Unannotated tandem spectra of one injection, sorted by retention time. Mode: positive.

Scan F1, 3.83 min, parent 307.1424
(209.069,100%)
(191.059,49%)
(155.037,20%)
(173.047,13%)
(227.082,11%)
(307.144,7%)
(167.022,6%)
(211.072,4%)
(156.044,4%)
(149.013,4%)
(191.025,4%)
(216.969,3%)
(275.086,3%)
(208.987,3%)
(210.078,3%)
(192.912,3%)
(131.033,3%)
(264.142,3%)

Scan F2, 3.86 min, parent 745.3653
(286.175,100%)
(183.147,49%)
(211.143,37%)
(668.278,16%)
(287.175,14%)
(184.152,14%)
(203.068,13%)
(347.129,13%)
(242.081,12%)
(633.258,11%)
(561.497,10%)
(587.478,9%)
(355.042,9%)
(385.241,9%)
(329.125,9%)
(594.332,8%)
(204.109,8%)
(445.231,7%)

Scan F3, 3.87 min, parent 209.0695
(209.070,100%)
(173.045,17%)
(191.059,12%)
(155.034,7%)
(146.017,5%)
(149.932,5%)
(107.050,4%)
(162.994,4%)

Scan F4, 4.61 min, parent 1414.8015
(310.211,100%)
(183.147,53%)
(213.158,39%)
(354.178,35%)
(211.144,33%)
(423.297,33%)
(453.245,32%)
(1414.819,31%)
(552.315,28%)
(226.119,28%)
(185.163,21%)
(454.250,19%)
(862.478,19%)
(1361.764,17%)
(863.484,15%)
(776.456,15%)
(1143.658,14%)
(324.228,13%)

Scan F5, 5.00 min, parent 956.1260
(226.118,100%)
(183.147,42%)
(211.145,37%)
(323.170,26%)
(245.127,24%)
(578.301,23%)
(198.126,22%)
(136.077,22%)
(226.155,21%)
(354.179,21%)
(629.325,20%)
(339.200,19%)
(436.252,19%)
(453.248,19%)
(698.359,18%)
(716.356,18%)
(410.241,17%)
(500.282,17%)

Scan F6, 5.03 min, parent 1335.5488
(226.117,100%)
(211.143,55%)
(183.149,51%)
(410.237,41%)
(436.255,36%)
(198.124,34%)
(367.229,32%)
(261.125,24%)
(511.282,21%)
(578.307,19%)
(473.259,18%)
(115.085,18%)
(480.319,17%)
(268.163,16%)
(523.323,16%)
(217.131,16%)
(1143.623,16%)
(1059.617,16%)

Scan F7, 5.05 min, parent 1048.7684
(226.117,100%)
(183.148,76%)
(211.142,65%)
(624.376,27%)
(470.241,26%)
(410.239,24%)
(245.126,24%)
(436.254,23%)
(198.124,23%)
(197.130,23%)
(227.120,22%)
(453.245,21%)
(578.289,21%)
(327.165,20%)
(323.171,19%)
(226.153,19%)
(339.201,18%)
(598.305,18%)

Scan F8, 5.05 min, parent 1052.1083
(226.117,100%)
(198.123,39%)
(211.143,31%)
(183.150,29%)
(436.252,24%)
(572.307,24%)
(624.373,22%)
(367.236,21%)
(480.314,21%)
(323.171,20%)
(245.129,19%)
(84.045,17%)
(212.147,17%)
(217.133,17%)
(473.238,16%)
(453.243,15%)
(493.277,15%)
(226.159,15%)

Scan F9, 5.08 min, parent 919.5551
(226.118,100%)
(183.148,68%)
(211.143,55%)
(198.123,39%)
(323.171,35%)
(624.372,33%)
(436.253,25%)
(354.175,24%)
(197.126,23%)
(511.288,22%)
(453.244,21%)
(226.154,21%)
(245.128,21%)
(640.380,19%)
(309.153,18%)
(217.134,18%)
(507.221,18%)
(487.268,17%)

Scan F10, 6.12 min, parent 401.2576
(265.132,100%)
(247.121,69%)
(229.110,22%)
(283.142,15%)
(211.100,13%)
(266.133,9%)
(249.154,7%)
(248.124,6%)
(230.113,3%)

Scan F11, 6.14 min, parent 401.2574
(265.131,100%)
(247.121,70%)
(229.110,19%)
(211.099,13%)
(266.137,12%)
(249.153,10%)
(248.127,7%)
(283.143,6%)
(247.080,3%)
(195.122,3%)
(385.273,3%)
(267.135,2%)
(184.072,2%)

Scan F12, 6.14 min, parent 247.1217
(247.122,100%)
(229.112,52%)
(211.106,36%)
(136.928,14%)
(192.980,13%)
(111.025,13%)
(124.016,13%)
(165.045,12%)
(162.010,11%)
(184.077,11%)
(217.072,11%)
(165.092,11%)
(145.024,10%)
(183.064,10%)

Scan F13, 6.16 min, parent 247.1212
(247.119,100%)
(229.109,44%)
(211.102,33%)
(124.089,15%)
(185.007,11%)
(195.123,11%)
(123.014,10%)
(125.987,9%)
(202.959,9%)
(154.076,8%)
(212.104,8%)
(164.098,8%)
(165.006,8%)
(210.919,8%)
(77.003,8%)
(155.972,7%)
(117.963,7%)
(213.113,7%)

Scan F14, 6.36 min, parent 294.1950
(275.153,100%)
(167.023,53%)
(149.011,39%)
(223.051,30%)
(257.145,28%)
(239.134,26%)
(131.000,26%)
(276.155,19%)
(165.051,12%)
(81.008,8%)
(167.067,8%)
(103.019,7%)
(150.015,7%)
(95.084,7%)
(137.058,7%)
(261.131,6%)
(272.061,6%)
(220.207,6%)

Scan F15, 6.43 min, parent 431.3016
(275.151,100%)
(223.049,87%)
(349.188,81%)
(167.021,75%)
(331.178,62%)
(294.198,55%)
(257.144,45%)
(293.163,42%)
(131.000,41%)
(149.012,37%)
(203.109,33%)
(239.131,20%)
(112.028,20%)
(276.158,20%)
(166.098,11%)
(332.183,11%)
(185.033,10%)
(224.048,8%)

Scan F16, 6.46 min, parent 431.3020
(275.153,100%)
(223.049,99%)
(331.180,74%)
(167.022,56%)
(349.191,52%)
(293.163,50%)
(149.012,41%)
(203.111,38%)
(131.002,36%)
(294.194,29%)
(112.028,24%)
(257.142,23%)
(239.132,14%)
(350.192,13%)
(185.032,12%)
(276.155,12%)
(332.181,11%)
(212.114,8%)

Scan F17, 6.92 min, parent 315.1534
(275.153,100%)
(293.164,46%)
(257.141,32%)
(239.131,22%)
(276.157,16%)
(149.059,8%)
(294.165,6%)
(311.172,6%)
(240.130,5%)
(165.036,4%)
(258.142,4%)
(150.062,4%)
(105.032,4%)
(271.100,4%)
(291.123,3%)
(253.085,3%)
(151.018,3%)
(150.967,3%)

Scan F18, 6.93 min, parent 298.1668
(275.152,100%)
(293.162,52%)
(257.142,49%)
(276.158,36%)
(239.132,21%)
(294.169,14%)
(279.139,11%)
(282.283,10%)
(243.122,8%)
(271.081,7%)
(235.040,7%)
(192.978,7%)
(194.953,6%)
(184.861,6%)
(283.162,6%)
(239.162,6%)
(249.993,5%)
(220.884,5%)

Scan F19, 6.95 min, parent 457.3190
(275.152,100%)
(293.163,42%)
(257.143,25%)
(239.131,14%)
(276.155,13%)
(277.187,6%)
(311.173,6%)
(294.165,4%)
(258.145,3%)

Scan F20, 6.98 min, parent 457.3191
(275.152,100%)
(293.163,48%)
(257.142,20%)
(239.132,16%)
(276.157,13%)
(294.166,5%)
(277.181,5%)
(311.172,4%)
(258.146,3%)

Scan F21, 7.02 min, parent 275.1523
(275.152,100%)
(257.142,25%)
(239.129,10%)
(258.144,7%)
(240.134,3%)
(102.970,3%)
(259.124,2%)
(86.973,2%)
(223.158,2%)
(157.013,2%)
(147.043,2%)
(197.013,2%)
(249.106,2%)
(142.023,2%)
(202.050,2%)
(229.043,2%)
(115.005,2%)
(205.924,2%)

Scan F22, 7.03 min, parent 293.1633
(275.154,100%)
(293.163,51%)
(257.144,34%)
(239.130,24%)
(276.157,14%)
(258.146,4%)
(143.086,3%)
(202.050,3%)
(241.156,2%)
(219.051,2%)
(220.880,2%)
(228.803,2%)
(247.090,2%)

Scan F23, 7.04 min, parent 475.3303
(275.152,100%)
(293.163,45%)
(239.134,17%)
(257.143,16%)
(276.153,9%)
(457.321,6%)
(311.173,5%)
(240.132,4%)
(456.116,3%)
(316.176,3%)
(275.335,2%)
(149.009,2%)
(335.194,2%)
(294.168,2%)
(439.304,2%)
(291.133,2%)
(123.117,2%)
(307.104,2%)

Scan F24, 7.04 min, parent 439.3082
(275.153,100%)
(293.163,63%)
(257.143,38%)
(239.132,13%)
(311.176,9%)
(258.143,8%)
(277.155,7%)
(140.068,6%)
(276.154,5%)
(294.164,5%)
(259.145,5%)
(88.973,4%)
(198.969,3%)
(217.080,3%)
(337.197,3%)
(273.109,3%)
(306.857,3%)
(245.033,3%)

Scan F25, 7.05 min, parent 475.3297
(275.151,100%)
(293.163,36%)
(276.156,17%)
(257.143,15%)
(239.132,14%)
(311.170,7%)
(258.149,5%)
(294.168,4%)
(251.046,3%)
(257.202,3%)
(84.960,2%)

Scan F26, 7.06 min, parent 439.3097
(275.152,100%)
(293.162,43%)
(239.131,15%)
(257.144,14%)
(276.158,9%)
(294.167,5%)
(201.185,4%)
(229.122,3%)
(311.175,3%)
(258.142,3%)
(259.139,3%)
(353.192,3%)
(193.047,3%)
(273.146,3%)
(393.237,2%)
(383.088,2%)
(317.193,2%)
(247.203,2%)

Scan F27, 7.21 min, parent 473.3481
(303.183,100%)
(223.048,85%)
(217.125,55%)
(377.221,55%)
(359.210,55%)
(322.224,50%)
(167.022,35%)
(285.172,34%)
(149.010,29%)
(321.193,26%)
(131.001,20%)
(322.727,20%)
(112.028,20%)
(304.186,17%)
(267.163,14%)
(285.241,12%)
(226.133,11%)
(360.212,11%)

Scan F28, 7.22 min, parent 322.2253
(303.183,100%)
(285.173,41%)
(167.021,32%)
(149.011,32%)
(131.001,28%)
(223.050,23%)
(267.165,22%)
(285.241,18%)
(304.190,15%)
(211.206,10%)
(112.027,7%)
(112.993,6%)
(286.245,6%)
(286.172,5%)
(171.015,5%)
(268.165,5%)
(287.179,5%)
(95.084,4%)

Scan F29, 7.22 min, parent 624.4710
(325.234,100%)
(322.225,47%)
(622.028,24%)
(217.127,17%)
(322.727,17%)
(359.209,9%)
(326.239,8%)
(223.049,7%)
(377.220,6%)
(303.183,5%)
(323.228,4%)
(226.133,3%)
(112.027,3%)
(540.007,3%)
(285.243,3%)
(331.230,2%)

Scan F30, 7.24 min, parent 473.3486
(303.184,100%)
(223.049,68%)
(359.210,51%)
(322.225,47%)
(167.022,43%)
(377.220,39%)
(217.128,37%)
(149.013,30%)
(112.027,25%)
(285.175,22%)
(267.162,19%)
(285.242,16%)
(304.186,16%)
(321.196,15%)
(131.000,15%)
(378.223,14%)
(121.033,11%)
(341.196,11%)

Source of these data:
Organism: Homo sapiens
MS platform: maXis
Sample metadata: material: breast milk; method: positive ESI, C18 RP-UPLC, maXis Impact, 10 uL injection; extract: methanol-water (4:1); clinical group: healthy
Keywords: breast milk, GNPS, SEED CMI
MassIVE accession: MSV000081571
